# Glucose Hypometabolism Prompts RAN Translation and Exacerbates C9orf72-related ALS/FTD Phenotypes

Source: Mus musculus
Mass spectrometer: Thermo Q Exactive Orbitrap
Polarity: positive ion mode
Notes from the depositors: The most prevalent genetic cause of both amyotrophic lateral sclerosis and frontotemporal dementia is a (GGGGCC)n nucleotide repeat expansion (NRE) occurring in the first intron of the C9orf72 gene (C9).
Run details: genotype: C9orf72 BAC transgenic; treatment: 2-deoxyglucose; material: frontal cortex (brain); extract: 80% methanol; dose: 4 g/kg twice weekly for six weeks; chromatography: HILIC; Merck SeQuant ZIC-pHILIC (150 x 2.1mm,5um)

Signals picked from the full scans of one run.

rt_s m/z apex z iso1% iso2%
795 618.072 2.7e4 - - -
796 205.154 3.8e4 - - -
796 323.089 2.9e4 - - -
796 195.087 2.8e4 - - -
796 174.148 2.8e4 - - -
798 194.117 2.0e5 - - -
798 191.163 9.2e4 - - -
798 400.243 8.4e4 - - -
798 170.092 7.5e4 - - -
798 471.217 7.0e4 - - -
798 212.105 5.5e4 - - -
798 178.992 5.1e4 - - -
798 417.160 5.0e4 - - -
798 213.093 4.5e4 - - -
798 212.086 4.2e4 - - -
798 180.086 3.9e4 - - -
798 422.104 3.8e4 - - -
798 163.139 3.8e4 - - -
798 255.028 2.7e4 - - -
799 159.157 9.4e4 - - -
799 519.177 7.4e4 1 26 -
799 366.095 5.1e4 - - -
799 329.073 4.1e4 - - -
799 624.093 4.0e4 - - -
799 198.075 3.6e4 - - -
799 147.055 3.0e4 - - -
799 554.076 2.9e4 - - -
800 243.026 1.1e5 - - -
800 127.039 5.6e4 - - -
800 930.116 3.6e4 - - -
801 225.015 7.6e4 - - -
801 291.117 4.8e4 - - -
801 124.112 4.3e4 - - -
801 140.010 3.6e4 - - -
801 134.060 2.8e4 - - -
801 163.139 2.7e4 - - -
803 405.008 4.5e5 1 12 -
803 283.018 9.1e4 - - -
803 191.065 9.0e4 - - -
803 334.123 7.2e4 - - -
803 212.084 5.7e4 - - -
803 567.060 5.4e4 - - -
803 135.055 4.9e4 - - -
803 217.106 4.5e4 - - -
803 302.062 4.4e4 - - -
803 208.133 2.9e4 - - -
804 422.034 4.6e5 1 9 -
804 589.042 1.3e5 1 20 -
804 538.082 1.2e5 1 16 -
804 147.112 3.7e4 - - -
804 163.126 3.3e4 - - -
804 611.024 3.1e4 - - -
804 333.057 2.9e4 - - -
804 163.126 2.9e4 - - -
804 665.036 2.5e4 - - -
805 359.084 1.7e5 1 12 -
806 186.123 8.5e4 - - -
809 351.067 3.5e4 - - -
810 120.102 1.2e5 - - -
810 248.087 4.9e4 - - -
810 308.108 3.3e4 - - -
810 163.139 2.9e4 - - -
810 200.164 2.6e4 - - -
815 278.099 9.4e4 - - -
815 744.080 9.2e4 1 27 -
815 260.076 8.3e4 - - -
815 321.066 2.7e4 - - -
817 299.084 3.5e5 1 10 -
817 488.189 1.4e5 1 20 -
817 315.057 3.2e4 - - -
817 218.983 2.9e4 - - -
818 251.184 4.9e4 - - -
818 214.070 4.7e4 - - -
819 320.108 5.6e4 - - -
819 242.160 2.6e4 - - -
822 228.195 7.1e4 - - -
822 252.143 4.7e4 - - -
822 212.105 3.9e4 - - -
822 174.112 3.8e4 - - -
822 290.097 3.0e4 - - -
823 193.143 9.3e4 - - -
823 212.148 7.1e4 - - -
823 709.933 5.8e4 - - -
823 235.912 3.8e4 - - -
824 508.001 1.8e5 1 13 -
824 230.124 6.3e4 - - -
824 348.050 5.0e4 - - -
824 305.000 3.7e4 - - -
824 285.068 2.9e4 - - -
824 226.164 2.5e4 - - -
826 263.086 4.4e5 1 9 -
826 110.071 2.5e4 - - -
827 375.113 1.6e5 1 15 -
828 315.157 3.4e4 - - -
828 239.127 2.7e4 - - -
830 710.219 3.5e4 - - -
831 306.092 6.5e4 - - -
831 710.363 3.0e4 - - -
832 195.122 2.3e5 1 9 -
832 635.139 8.2e4 - - -
832 209.138 2.9e4 - - -
832 340.080 2.7e4 - - -
834 307.082 1.6e5 2 27 -
834 214.129 5.1e4 - - -
834 230.139 3.3e4 - - -
834 621.317 3.1e4 - - -
834 188.139 3.1e4 - - -
835 249.071 2.2e5 1 12 -
835 746.095 8.8e4 1 25 -
836 163.125 3.5e4 - - -
836 271.052 2.6e4 - - -
839 220.925 3.0e4 - - -
839 347.228 2.6e4 - - -
840 151.096 4.0e5 - - -
840 189.134 2.7e5 1 10 -
841 509.153 2.5e4 - - -
843 142.948 1.1e5 - - -
845 163.126 3.7e4 - - -
847 203.150 9.2e4 - - -
847 183.974 6.0e4 - - -
848 116.070 4.4e5 1 7 -
848 534.113 7.2e4 - - -
848 152.099 3.1e4 - - -
849 115.086 1.7e5 - - -
849 212.104 3.2e4 - - -
851 444.030 7.5e4 - - -
851 145.108 6.3e4 - - -
851 123.594 5.4e4 - - -
852 590.087 1.2e5 1 20 -
852 206.077 5.4e4 - - -
852 654.058 4.9e4 - - -
852 247.093 4.2e4 - - -
852 542.126 2.6e4 - - -
853 131.081 9.2e4 - - -
853 141.065 7.8e4 - - -
853 70.128 2.9e4 - - -
853 324.091 2.9e4 - - -
854 336.139 1.9e5 - - -
854 155.117 7.1e4 - - -
854 97.076 5.9e4 - - -
854 259.091 3.9e4 - - -
854 447.037 3.5e4 - - -
854 234.133 3.5e4 - - -
854 143.117 3.0e4 - - -
856 343.052 4.3e5 - - -
856 349.060 8.7e4 - - -
856 161.121 5.6e4 - - -
856 241.081 3.5e4 - - -
856 214.179 3.2e4 - - -
856 130.122 3.2e4 - - -
856 165.065 3.1e4 - - -
856 378.149 3.0e4 - - -
856 186.148 2.6e4 - - -
857 538.166 2.9e5 1 22 -
857 287.086 2.0e5 - - -
857 322.123 1.2e5 - - -
857 451.165 7.8e4 - - -
857 609.186 7.1e4 - - -
857 70.129 6.0e4 - - -
857 269.075 5.1e4 - - -
857 828.087 4.9e4 - - -
857 516.184 3.7e4 - - -
857 345.050 3.6e4 - - -
857 161.092 2.5e4 - - -
858 408.160 3.6e5 1 18 -
858 363.149 1.4e5 - - -
858 475.202 1.1e5 1 24 -
858 612.179 6.8e4 - - -
858 452.149 6.4e4 - - -
858 250.050 6.1e4 - - -
858 158.044 6.1e4 - - -
858 241.154 5.5e4 - - -
858 350.154 5.4e4 - - -
858 366.149 5.2e4 - - -
858 212.105 5.2e4 - - -
858 626.213 4.8e4 - - -
858 378.186 4.5e4 - - -
858 647.142 4.5e4 - - -
858 243.025 4.5e4 - - -
858 212.086 4.3e4 - - -
858 828.253 4.2e4 - - -
858 260.171 3.8e4 - - -
858 256.164 3.5e4 - - -
858 162.055 3.3e4 - - -
858 163.139 3.1e4 - - -
858 235.080 2.8e4 - - -
858 133.075 2.5e4 - - -
859 667.081 1.6e5 1 20 -
859 161.135 7.3e4 - - -
859 372.215 6.5e4 - - -
859 344.056 5.3e4 - - -
859 709.789 4.9e4 - - -
859 320.108 3.5e4 - - -
859 150.091 3.1e4 - - -
859 121.076 2.8e4 - - -
861 659.107 3.3e4 - - -
861 567.176 2.9e4 - - -
861 173.128 2.8e4 - - -
862 161.121 9.2e4 - - -
862 72.081 8.4e4 - - -
862 183.109 6.1e4 - - -
863 376.999 1.9e5 - - -
863 398.981 3.0e4 - - -
865 218.149 1.2e5 - - -
865 162.125 9.8e4 - - -
865 245.076 9.4e4 - - -
866 285.068 4.2e4 - - -
867 857.467 2.8e4 - - -
868 779.881 5.4e4 - - -
868 220.925 2.9e4 - - -
868 141.102 2.7e4 - - -
870 291.081 1.3e5 1 13 -
870 313.063 6.9e4 - - -
870 271.053 4.4e4 - - -
871 249.071 3.1e5 1 9 -
871 779.790 3.9e4 - - -
874 487.994 2.9e4 - - -
875 466.012 1.4e5 - - -
875 308.019 7.5e4 - - -
875 153.102 4.2e4 - - -
875 714.474 4.0e4 3 149 -
876 714.725 6.8e4 - - -
876 714.558 6.0e4 3 72 -
876 857.368 2.5e4 - - -
878 779.699 5.6e4 - - -
878 710.077 5.5e4 - - -
878 212.105 3.5e4 - - -
878 244.140 2.7e4 - - -
879 606.082 3.4e5 1 19 5
879 152.056 5.4e4 - - -
879 212.086 4.0e4 - - -
879 715.059 2.9e4 - - -
880 163.125 4.2e4 - - -
880 628.064 3.6e4 - - -
880 331.001 3.2e4 - - -
880 308.071 2.7e4 - - -
881 142.938 7.8e4 - - -
881 183.965 7.0e4 - - -
881 355.055 4.3e4 - - -
881 152.081 3.4e4 - - -
881 259.020 3.0e4 - - -
883 779.425 4.4e4 - - -
883 194.048 3.2e4 - - -
883 164.920 3.0e4 - - -
884 277.031 3.9e4 - - -
884 294.057 2.7e4 - - -
885 360.011 6.4e4 - - -
885 828.254 2.8e4 - - -
887 251.069 2.5e4 - - -
889 109.076 6.2e4 - - -
889 163.125 3.8e4 - - -
891 248.076 2.6e4 - - -
892 714.641 6.6e4 - - -
893 174.123 5.1e4 - - -
893 295.058 4.4e4 - - -
895 689.119 3.2e4 - - -
895 133.076 2.6e4 - - -
896 325.159 4.0e4 - - -
897 163.127 3.6e4 - - -
899 828.420 2.6e4 - - -
900 779.608 5.7e4 - - -
901 232.165 2.7e5 1 11 -
901 74.071 4.9e4 - - -
901 714.474 4.9e4 2 46 -
901 246.155 4.1e4 - - -
901 250.037 2.9e4 - - -
901 136.087 2.6e4 - - -
903 147.106 1.1e5 - - -
903 779.517 5.4e4 - - -
903 157.080 5.0e4 - - -
903 134.071 4.1e4 - - -
903 779.881 2.8e4 - - -
904 191.076 1.3e5 - - -
904 147.102 3.4e4 - - -
904 289.052 2.8e4 - - -
905 527.032 8.4e4 - - -
905 126.102 4.1e4 - - -
905 170.117 2.9e4 - - -
906 358.199 3.7e5 1 12 -
906 129.102 1.7e5 - - -
906 84.081 1.3e5 - - -
906 148.109 1.2e5 - - -
906 169.094 1.0e5 - - -
906 270.147 4.5e4 - - -
906 212.104 2.8e4 - - -
906 857.467 2.5e4 - - -
909 360.068 1.1e5 - - -
909 147.107 1.1e5 - - -
913 112.075 5.1e4 - - -
913 166.049 3.0e4 - - -
914 406.144 5.2e4 - - -
914 184.096 5.0e4 - - -
915 306.074 7.3e4 - - -
915 113.107 6.5e4 - - -
915 131.117 3.1e4 - - -
918 236.997 1.6e5 - - -
921 215.015 2.7e5 - - -
921 316.050 3.7e4 - - -
921 175.107 3.3e4 - - -
922 252.971 2.5e4 - - -
927 139.017 2.8e4 - - -
928 200.022 6.5e4 - - -
928 186.112 2.5e4 - - -
930 175.110 2.3e5 - - -
930 114.055 7.9e4 - - -
930 175.108 7.5e4 - - -
930 224.185 3.9e4 - - -
931 175.104 4.7e4 - - -
931 446.082 4.7e4 - - -
931 988.584 3.9e4 - - -
931 175.133 3.3e4 - - -
932 424.100 3.1e5 1 15 -
932 140.001 6.5e4 - - -
932 199.038 5.5e4 - - -
932 123.091 3.9e4 - - -
932 208.154 2.7e4 - - -
933 175.126 2.8e5 - - -
933 175.125 1.9e5 - - -
933 175.129 1.1e5 - - -
933 163.139 3.7e4 - - -
933 145.133 3.2e4 - - -
935 222.054 3.7e5 1 11 -
935 158.092 2.8e5 1 7 -
935 508.044 5.3e4 - - -
935 70.065 4.2e4 - - -
936 130.589 9.1e4 - - -
936 542.056 2.7e4 - - -
936 188.091 2.5e4 - - -
937 130.097 2.2e5 - - -
937 197.100 2.1e5 - - -
937 486.061 1.7e5 1 15 -
937 988.643 4.8e4 - - -
937 157.108 3.1e4 - - -
937 135.101 2.9e4 - - -
938 386.205 1.5e5 1 15 -
940 260.171 1.2e5 - - -
940 219.082 5.5e4 - - -
940 137.107 3.3e4 - - -
941 640.043 8.6e4 1 19 -
941 212.148 5.9e4 - - -
941 988.466 2.7e4 - - -
944 122.076 7.5e4 - - -
944 178.086 2.5e4 - - -
945 340.018 4.4e5 1 7 -
945 322.991 7.8e4 - - -
945 344.973 6.6e4 - - -
945 163.125 3.8e4 - - -
946 100.112 7.0e4 - - -
946 188.127 3.6e4 - - -
946 165.102 2.8e4 - - -
947 195.122 2.1e5 1 12 -
950 189.134 2.1e5 - - -
950 165.050 1.0e5 - - -
950 257.098 3.1e4 - - -
951 169.097 5.1e4 - - -
951 210.169 4.3e4 - - -
953 304.247 3.2e4 - - -
953 209.138 2.6e4 - - -
955 362.984 3.7e4 - - -
957 341.002 1.5e5 - - -
957 358.028 1.2e5 - - -
957 127.097 8.1e4 - - -
958 107.070 2.4e5 - - -
959 168.122 2.3e5 - - -
959 173.103 4.4e4 - - -
960 116.081 6.4e4 - - -
962 406.144 7.8e4 1 21 -
967 523.996 9.4e4 - - -
967 163.127 3.9e4 - - -
968 598.066 6.9e4 - - -
972 204.120 2.9e4 - - -
974 180.101 3.2e4 - - -
974 100.039 2.7e4 - - -
975 138.066 2.8e4 - - -
976 142.948 1.4e5 - - -
976 183.974 5.6e4 - - -
976 222.004 5.3e4 - - -
979 88.075 2.5e5 - - -
979 115.094 1.2e5 - - -
979 220.925 4.8e4 - - -
979 250.037 2.9e4 - - -
980 74.060 2.6e5 - - -
980 188.175 1.4e5 - - -
980 88.112 8.0e4 - - -
983 111.091 2.9e4 - - -
983 126.074 2.5e4 - - -
984 270.147 4.2e4 - - -
986 146.018 3.4e4 - - -
987 242.906 2.5e4 - - -
991 158.164 3.5e4 - - -
992 92.070 3.8e4 - - -
992 133.076 2.8e4 - - -
996 213.159 3.9e4 - - -
996 164.070 2.8e4 - - -
998 164.929 9.6e4 - - -
1003 262.981 3.4e4 - - -
1009 152.070 1.0e5 - - -
1009 405.198 6.3e4 - - -
1009 261.120 6.1e4 - - -
1015 163.139 4.1e4 - - -
